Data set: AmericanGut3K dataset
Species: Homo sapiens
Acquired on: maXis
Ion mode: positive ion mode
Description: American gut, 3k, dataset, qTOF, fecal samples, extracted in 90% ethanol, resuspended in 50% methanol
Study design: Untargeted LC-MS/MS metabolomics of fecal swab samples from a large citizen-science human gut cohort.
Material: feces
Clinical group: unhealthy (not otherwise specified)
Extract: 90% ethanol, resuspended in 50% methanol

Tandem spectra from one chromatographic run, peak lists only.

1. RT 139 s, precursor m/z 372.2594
intense:
327.205 372.260
moderate:
133.085 177.111 193.066 351.166
faint:
89.058 90.063 104.040 183.078 208.056 209.081 221.076 253.038 283.174 287.937 290.357 328.156 328.200 341.192 352.158 356.105

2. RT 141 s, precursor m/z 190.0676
intense:
190.068
moderate:
161.066
faint:
81.083 126.040 131.090 139.052 144.043 145.017 146.039 147.040 148.069 149.096 163.036 165.980 167.814 168.054 173.116 176.999 178.047 179.022 180.052 187.131

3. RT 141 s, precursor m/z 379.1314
intense:
377.142 379.132
moderate:
319.134
faint:
189.043 207.058 233.067 251.079 277.095 321.120

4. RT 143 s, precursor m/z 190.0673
intense:
190.069
moderate:
144.043 161.062
faint:
77.038 80.061 123.115 131.959 145.018 148.057

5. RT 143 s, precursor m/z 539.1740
intense:
539.175
moderate:
419.226
faint:
101.069 105.071 140.067 185.023 214.122 234.093 268.091 285.058 285.152 287.199 302.212 308.136 320.980 337.106 406.087 421.010 439.225 501.218 521.616 536.993

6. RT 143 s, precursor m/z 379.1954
intense:
377.141 379.194
moderate:
319.135
faint:
100.042 188.074 245.106 261.143 263.097 265.125 292.793 320.142 321.126

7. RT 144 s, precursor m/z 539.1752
intense:
539.175
faint:
117.069 139.053 140.075 142.937 219.018 225.122 238.991 239.086 309.129 314.983 344.910 393.225 407.680 419.227 419.977 420.223 421.002 435.219 473.232 495.106 497.251

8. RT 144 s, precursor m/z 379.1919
intense:
379.195
moderate:
377.140
faint:
115.055 117.014 129.089 138.083 186.039 217.986 219.116 227.184 233.074 238.066 253.087 261.130 268.127 288.173 311.991 316.323 328.066 337.204 347.173 357.002

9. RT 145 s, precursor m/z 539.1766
intense:
539.175
moderate:
419.223
faint:
140.069 165.087 167.006 173.055 187.062 192.068 237.034 239.094 258.055 265.114 295.964 309.133 312.926 331.043 331.168 348.146 419.001 437.225 496.968 521.242

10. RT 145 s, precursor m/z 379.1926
intense:
379.193
moderate:
377.135
faint:
116.059 120.079 130.076 135.116 182.082 199.007 199.059 244.921 249.103 255.185 261.105 291.166 319.143 323.218 342.800 348.170 349.134 358.009 363.079 377.234

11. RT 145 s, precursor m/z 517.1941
intense:
437.234
moderate:
438.239 514.231
faint:
158.092 182.079 183.143 230.109 299.198 308.018 312.146 313.095 350.660 354.034 383.211 393.971 397.703 417.206 417.258 439.235 473.170 479.404 515.336

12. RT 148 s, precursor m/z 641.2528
intense:
371.227
moderate:
89.059 133.086
faint:
156.011 177.112 271.031 372.230

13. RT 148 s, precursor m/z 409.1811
intense:
409.183
moderate:
407.190
faint:
277.098 349.182

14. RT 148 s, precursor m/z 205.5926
intense:
161.066 183.078
moderate:
126.045 139.052 145.016 163.028 181.038 189.044
faint:
125.033 127.008 135.050 137.006 148.057 152.063 154.056 167.020 171.165 184.080 190.047 203.033

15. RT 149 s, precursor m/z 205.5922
intense:
161.065 183.078
moderate:
139.051 148.055 189.043
faint:
100.989 117.038 126.044 145.020 152.149 161.014 163.032 164.989 181.050 184.072

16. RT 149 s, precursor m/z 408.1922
intense:
349.184 408.191
faint:
349.138 350.184 351.186

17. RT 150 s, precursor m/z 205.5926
intense:
161.065 183.079
moderate:
139.050 148.060 163.028
faint:
99.117 119.002 126.042 143.000 145.019 149.055 154.065 156.017 159.036 161.011 162.137 177.011 177.044 181.042 187.110 189.058 190.048

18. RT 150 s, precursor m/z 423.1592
intense:
421.168
moderate:
423.158
faint:
363.161

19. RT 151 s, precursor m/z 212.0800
intense:
212.080
moderate:
139.051 148.056 168.058 183.078
faint:
84.960 88.953 109.050 114.092 138.028 161.066 166.084 167.982 184.075 189.041 190.066 195.174

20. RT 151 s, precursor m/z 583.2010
intense:
583.201
faint:
139.072 154.019 192.003 283.112 283.132 309.129 313.168 325.059 335.183 360.006 373.202 375.949 416.079 463.254 464.258 465.139 481.274 482.263 483.270 580.284 581.182

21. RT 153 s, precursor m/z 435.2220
intense:
435.223
moderate:
133.085 349.188 415.246 416.256
faint:
128.055 134.088 135.117 151.141 196.170 204.106 225.107 334.355 385.415 386.321 387.031 393.155 414.122 417.379 419.147 432.301 433.285

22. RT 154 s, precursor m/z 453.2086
intense:
453.211
faint:
101.112 117.103 177.116 191.088 196.037 200.802 207.055 236.113 250.057 281.162 288.109 298.048 305.084 393.188 394.989 437.157 450.231 450.398 451.206 451.247 451.313

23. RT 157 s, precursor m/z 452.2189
intense:
452.219
moderate:
393.208
faint:
394.210

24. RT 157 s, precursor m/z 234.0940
intense:
234.095
moderate:
161.066 163.032 183.077
faint:
89.058 103.038 138.041 139.051 146.039 148.058 152.059 155.049 160.043 168.054 181.034 182.061 189.053 192.988 203.084 205.090 225.049 225.091

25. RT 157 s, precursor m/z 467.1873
intense:
465.193 467.188
faint:
199.035 233.064 349.185 407.198 408.205 465.044 465.143

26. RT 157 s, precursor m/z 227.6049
intense:
183.078 205.093
moderate:
161.067 163.027 174.069 207.052
faint:
119.005 121.102 122.104 124.991 139.042 145.015 157.015 164.032 171.035 181.035 184.076 189.043 191.110 196.091 204.086 225.065

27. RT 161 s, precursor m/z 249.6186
intense:
205.091 227.104
moderate:
145.016 161.065 163.028 183.078 189.042 207.053 233.069
faint:
89.059 139.053 148.057 152.060 174.072 181.039 196.087 218.099 225.068

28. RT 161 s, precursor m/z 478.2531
intense:
459.280 476.306
moderate:
89.059 133.085 177.112 460.283
faint:
221.138 249.117 461.286

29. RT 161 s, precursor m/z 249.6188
intense:
227.105
moderate:
161.065 163.026 183.077 189.042 205.092 207.055 233.070
faint:
89.059 145.017 148.057 174.073 196.084 205.042 218.103 225.060

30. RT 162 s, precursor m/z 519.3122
intense:
459.280
moderate:
89.060 460.282
faint:
133.084 177.111 221.140 371.224 461.289

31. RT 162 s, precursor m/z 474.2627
intense:
459.280
moderate:
89.059 133.086 177.112
faint:
221.137 460.284

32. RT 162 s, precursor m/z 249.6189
intense:
227.105 233.067
moderate:
139.052 145.016 161.064 163.028 183.078 205.090 207.052
faint:
100.992 104.030 110.041 126.044 140.063 163.005 169.087 174.072 189.046 196.088 210.959 225.060 228.106

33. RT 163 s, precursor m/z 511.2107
intense:
509.221 511.215
faint:
243.112 251.083 277.104 407.147 451.227 509.050 509.094

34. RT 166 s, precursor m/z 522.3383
intense:
89.060 503.306 520.332
moderate:
133.086 177.112 504.310
faint:
221.138 505.312 522.337

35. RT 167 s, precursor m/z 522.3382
intense:
503.306 520.332
moderate:
89.059 133.085 177.112 504.309
faint:
221.137 265.165 271.130 505.311 522.336

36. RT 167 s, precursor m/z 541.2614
intense:
541.261
faint:
89.056 123.118 158.931 195.112 196.087 207.055 233.063 271.124 274.094 277.016 290.098 311.233 393.921 408.046 461.320 479.261 481.267 483.265 506.119 539.214 539.267

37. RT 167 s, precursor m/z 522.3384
intense:
133.086 503.306 520.332
moderate:
89.060 177.112 504.309
faint:
221.138 265.163 271.131 505.311 522.339

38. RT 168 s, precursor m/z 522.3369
intense:
89.060 503.306 520.332
moderate:
133.086 177.112 504.308
faint:
221.138 522.339

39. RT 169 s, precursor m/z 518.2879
intense:
503.306
moderate:
89.059 133.085 177.112 504.309
faint:
87.044 103.038 221.139 265.164 459.277

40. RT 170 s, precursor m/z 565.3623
intense:
89.060 133.086 547.333
moderate:
177.112 548.335 565.363
faint:
87.044 134.089 221.138 265.164

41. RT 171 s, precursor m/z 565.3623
intense:
89.060 133.086 547.332
moderate:
177.112 548.337 565.363
faint:
87.044 134.089 221.138 293.144 549.339

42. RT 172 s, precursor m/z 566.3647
intense:
547.332 564.359
moderate:
89.060 133.086 548.336
faint:
177.112 221.138 566.366

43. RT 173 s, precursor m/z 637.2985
intense:
569.313
moderate:
570.321
faint:
171.031 187.155 195.958 205.027 293.144 337.989 459.673 523.566 539.337 547.327 571.325 587.276 591.283 601.245 635.362

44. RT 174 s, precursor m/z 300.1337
intense:
300.130
moderate:
205.091 227.107
faint:
84.081 129.059 147.035 147.089 149.013 160.044 168.054 179.002 181.059 189.032 190.067 203.073 246.038 249.118 257.120 271.130 276.156 281.093 292.065

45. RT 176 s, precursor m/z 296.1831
intense:
89.059 133.086
moderate:
80.055 102.067 124.081 155.098 177.111
faint:
87.045 90.063 146.094 164.104 199.126 221.138

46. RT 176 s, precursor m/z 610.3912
intense:
608.385
moderate:
89.060 133.086 591.359
faint:
177.112 592.362 610.391

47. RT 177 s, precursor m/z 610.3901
intense:
608.386
moderate:
89.060 133.086 591.359
faint:
177.112 592.362 610.391

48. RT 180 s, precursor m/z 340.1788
intense:
340.179
faint:
89.060 133.084 163.030 166.093 177.110 181.039 329.692 330.195 337.680 338.173 338.673

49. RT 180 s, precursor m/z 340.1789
intense:
340.179
faint:
89.060 133.085 144.077 163.024 167.094 177.106 188.103 251.082 262.125 337.669 338.172 338.671

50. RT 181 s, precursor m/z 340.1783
intense:
340.179
faint:
89.060 90.063 120.048 129.049 133.084 144.077 188.104 193.067 202.198 207.057 252.090 300.045 316.157 330.197 335.335 337.675 338.172

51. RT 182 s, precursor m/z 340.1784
intense:
340.178
faint:
88.047 89.060 123.080 133.085 193.072 195.060 197.011 210.119 231.135 243.142 251.115 272.091 295.087 295.135 316.160 320.894 330.197 337.676 338.174 338.671

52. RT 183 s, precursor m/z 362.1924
intense:
362.192
faint:
89.059 90.067 119.148 133.084 144.078 166.088 167.093 177.112 188.108 210.116 233.069 242.103 251.080 277.098 287.945 338.165 351.202 351.705 359.188 359.691 360.186

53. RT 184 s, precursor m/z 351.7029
intense:
89.059 166.091
moderate:
133.085 144.077 177.112 188.104 210.117
faint:
90.063 178.116 221.135

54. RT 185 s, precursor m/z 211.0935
intense:
211.096
faint:
97.101 98.059 114.088 121.101 133.090 136.950 149.061 152.117 163.030 166.159 188.083

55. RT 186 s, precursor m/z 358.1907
intense:
89.060 133.086 144.077 166.091 177.113 188.103 351.203
moderate:
103.037 189.043 199.125 210.115 221.134 232.133 240.113 243.151 251.080 315.162 337.170 340.209 351.707
faint:
207.054 254.142

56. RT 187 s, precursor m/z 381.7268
intense:
89.060 133.085
moderate:
144.077 166.090 177.112 188.103 210.116 232.130 373.212
faint:
145.018 207.053 221.138 233.069 251.080 254.140 276.153 277.098 359.183 362.222 362.726 365.147 373.713

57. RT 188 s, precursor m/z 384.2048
intense:
384.205
faint:
89.059 133.085 134.090 144.077 166.091 167.092 177.113 188.103 189.108 210.118 217.103 221.139 232.129 265.165 283.173 373.217 373.714 375.216 381.190 381.697 382.195

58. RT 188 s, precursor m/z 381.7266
intense:
89.059 133.086 166.090
moderate:
144.076 177.110 188.103 210.117 232.128 373.215
faint:
80.055 90.064 145.016 189.044 207.052 221.139 243.152 251.081 254.144 277.093 284.138 359.185 373.716

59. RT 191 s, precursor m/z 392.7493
intense:
89.060 133.085 177.112
moderate:
155.101 166.089 199.126 221.140 384.237
faint:
80.054 102.066 117.089 124.082 134.090 144.078 146.091 188.105 210.115 232.125 239.152 243.152 265.161 391.198

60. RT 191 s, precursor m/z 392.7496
intense:
89.059 133.085 177.112
moderate:
155.100 166.091 199.126 221.138
faint:
80.055 90.064 102.068 124.081 131.072 144.078 146.088 188.103 210.118 243.150 265.166 283.174 384.239

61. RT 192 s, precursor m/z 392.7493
intense:
89.059 133.086 177.112
moderate:
144.078 155.099 166.091 199.123 221.138
faint:
80.054 87.048 90.061 102.069 124.078 131.070 168.106 178.115 210.116 243.162 265.163 384.236 384.737 385.240

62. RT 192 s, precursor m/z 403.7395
intense:
89.060 133.085
moderate:
166.090 177.112 188.102 210.118 384.235 395.225
faint:
90.064 122.061 134.089 144.077 155.100 178.116 221.137 232.131 233.069 254.143 276.150 283.174 351.204 381.195

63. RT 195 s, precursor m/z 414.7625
intense:
89.060 133.085 177.111
moderate:
144.077 155.098 199.123 221.139
faint:
80.057 87.043 102.067 124.078 134.088 166.088 175.094 188.100 195.125 210.113 243.151 397.241 406.245 406.748 413.198
